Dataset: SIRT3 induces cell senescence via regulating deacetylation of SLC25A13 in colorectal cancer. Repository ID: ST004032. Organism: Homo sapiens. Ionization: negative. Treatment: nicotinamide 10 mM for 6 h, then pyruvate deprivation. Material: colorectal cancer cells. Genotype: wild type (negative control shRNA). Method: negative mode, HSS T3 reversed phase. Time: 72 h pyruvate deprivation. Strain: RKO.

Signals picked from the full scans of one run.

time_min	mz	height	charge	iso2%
3.24	406.1026	8.2e5	-	-
3.24	360.0974	5.2e5	1	-
3.24	606.0316	5.0e5	-	-
3.24	790.0774	4.5e5	1	-
3.24	151.5191	2.8e5	-	-
3.24	247.0923	2.7e5	-	-
3.24	491.1921	2.7e5	-	-
3.24	248.9205	2.6e5	-	-
3.24	921.1719	2.4e5	-	-
3.24	610.0815	1.9e5	-	-
3.24	355.0731	1.8e5	-	-
3.25	147.0280	1.7e6	1	-
3.25	122.0228	1.1e6	1	-
3.25	656.0716	6.5e5	1	-
3.25	278.0167	4.1e5	-	-
3.25	541.1701	2.5e5	1	-
3.25	174.0754	2.4e5	-	-
3.25	265.9876	2.4e5	-	-
3.25	413.0846	2.2e5	-	-
3.25	625.0450	2.2e5	-	-
3.25	411.0842	1.9e5	-	-
3.27	173.0074	4.7e5	-	-
3.29	121.0276	1.7e6	-	-
3.29	137.0225	6.3e5	-	-
3.29	151.0243	6.0e5	-	-
3.29	324.0307	5.1e5	-	-
3.29	456.0822	3.2e5	-	-
3.29	410.0762	1.7e5	-	-
3.30	392.0736	3.4e5	-	-
3.30	473.0722	2.4e5	-	-
3.32	308.0611	3.0e5	-	-
3.34	342.0944	9.7e5	-	-
3.34	655.0635	4.4e5	-	-
3.34	640.0765	3.8e5	-	-
3.34	275.0874	1.8e5	-	-
3.35	245.0765	2.4e5	-	-
3.35	210.9997	2.0e5	-	-
3.35	167.0332	1.8e5	-	-
3.37	136.0385	2.6e5	-	-
3.38	196.0599	6.3e5	-	-
3.38	723.0645	4.8e5	1	-
3.38	245.1129	4.2e5	-	-
3.38	205.0338	1.8e5	-	-
3.38	843.0644	1.7e5	-	-
3.40	238.0239	4.4e5	-	-
3.40	366.9984	3.6e5	-	-
3.40	230.0656	1.8e5	-	-
3.42	383.1208	1.2e6	1	-
3.42	142.0491	9.4e5	-	-
3.42	324.9877	6.0e5	-	-
3.42	82.9522	3.2e5	-	-
3.42	506.0611	2.9e5	-	-
3.42	242.0656	2.5e5	-	-
3.42	300.0241	2.0e5	-	-
3.42	316.0400	2.0e5	-	-
3.42	226.0707	1.9e5	-	-
3.42	162.8917	1.7e5	-	-
3.42	425.0685	1.6e5	-	-
3.44	248.0527	2.0e6	1	-
3.44	424.1344	6.4e5	1	-
3.44	370.9928	5.5e5	1	22
3.44	305.0977	4.6e5	-	-
3.44	325.9959	4.3e5	-	-
3.44	840.0566	3.5e5	1	25
3.44	327.9958	3.0e5	-	-
3.44	723.5655	2.8e5	-	-
3.44	212.0549	2.8e5	-	-
3.44	150.0542	2.3e5	-	-
3.44	163.0382	1.9e5	-	-
3.44	831.1083	1.6e5	-	-
3.45	327.0222	4.1e5	-	-
3.45	523.0512	2.5e5	-	-
3.47	88.0385	1.4e6	1	-
3.47	374.1189	6.8e5	1	-
3.47	342.9036	2.0e5	-	-
3.48	340.9068	2.0e5	-	-
3.48	231.1336	2.0e5	-	-
3.48	135.0431	1.6e5	-	-
3.50	121.0276	1.8e6	-	-
3.50	127.0130	1.4e6	-	-
3.50	116.0334	1.2e6	-	-
3.50	122.0228	1.2e6	-	-
3.50	424.5665	4.6e5	-	-
3.50	198.0366	3.7e5	-	-
3.52	132.8659	4.1e5	-	-
3.52	292.8885	1.8e5	-	-
3.53	162.8372	6.5e5	-	-
3.53	160.8401	6.3e5	-	-
3.53	726.9712	2.7e5	-	-
3.53	164.8343	2.0e5	-	-
3.53	290.8914	1.7e5	-	-
3.55	372.1048	2.8e5	-	-
3.55	257.8180	2.7e5	-	-
3.55	295.0923	2.2e5	-	-
3.57	335.0635	2.4e5	-	-
3.57	707.9976	2.2e5	-	-
3.57	395.0683	2.1e5	-	-
3.58	253.0916	2.1e5	-	-
3.60	189.8563	2.7e5	-	-
3.62	147.0644	8.5e5	-	-
